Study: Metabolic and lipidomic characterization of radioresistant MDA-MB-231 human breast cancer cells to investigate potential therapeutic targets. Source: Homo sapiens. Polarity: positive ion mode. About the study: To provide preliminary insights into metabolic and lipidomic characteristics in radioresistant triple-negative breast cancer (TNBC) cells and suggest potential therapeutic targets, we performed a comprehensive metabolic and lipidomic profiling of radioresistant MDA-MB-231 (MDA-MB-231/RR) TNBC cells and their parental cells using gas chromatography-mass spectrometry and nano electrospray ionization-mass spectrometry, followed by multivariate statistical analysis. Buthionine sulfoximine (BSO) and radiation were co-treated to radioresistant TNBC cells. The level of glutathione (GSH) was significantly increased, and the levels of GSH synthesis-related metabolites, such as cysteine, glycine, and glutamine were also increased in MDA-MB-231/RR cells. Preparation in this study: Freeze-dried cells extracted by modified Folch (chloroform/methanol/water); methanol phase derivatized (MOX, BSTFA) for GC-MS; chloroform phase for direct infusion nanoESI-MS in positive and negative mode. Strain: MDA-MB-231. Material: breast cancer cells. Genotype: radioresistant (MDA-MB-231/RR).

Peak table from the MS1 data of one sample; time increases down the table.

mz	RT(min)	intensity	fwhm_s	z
797.0	1.16	2.2e4	4	-
850.5	1.16	2.2e4	4	-
1033.0	1.16	2.1e4	3	-
677.3	1.16	2.0e4	4	-
895.8	1.16	3.4e4	11	-
768.5	1.16	3.0e4	3	-
523.3	1.16	2.2e4	4	-
590.9	1.16	2.6e4	5	-
798.6	1.16	2.6e4	4	-
1035.0	1.16	2.5e4	8	-
830.8	1.16	2.3e4	6	-
580.9	1.16	2.3e4	5	-
641.9	1.16	2.0e4	2	-
628.1	1.16	2.0e4	7	-
824.0	1.16	2.0e4	8	-
804.9	1.17	3.7e4	11	-
579.3	1.17	3.6e4	6	-
719.9	1.17	3.3e4	3	-
671.2	1.17	2.3e4	4	1
616.2	1.17	2.1e4	10	-
959.9	1.17	2.0e4	1	-
688.0	1.17	2.0e4	3	-
1010.2	1.17	4.4e4	3	-
594.2	1.17	4.1e4	9	-
816.7	1.17	3.4e4	1	-
820.9	1.17	3.1e4	13	1
808.4	1.17	3.0e4	2	-
628.6	1.17	2.9e4	6	-
577.2	1.17	2.8e4	6	-
812.3	1.17	2.5e4	5	-
911.0	1.17	2.0e4	2	-
762.2	1.17	4.2e4	5	-
784.3	1.17	3.1e4	2	-
703.6	1.17	2.8e4	10	-
778.2	1.17	2.5e4	4	-
629.2	1.17	2.2e4	1	-
794.9	1.17	2.0e4	2	-
1008.9	1.17	3.4e4	6	-
585.1	1.17	3.2e4	5	1
1035.7	1.17	3.2e4	21	-
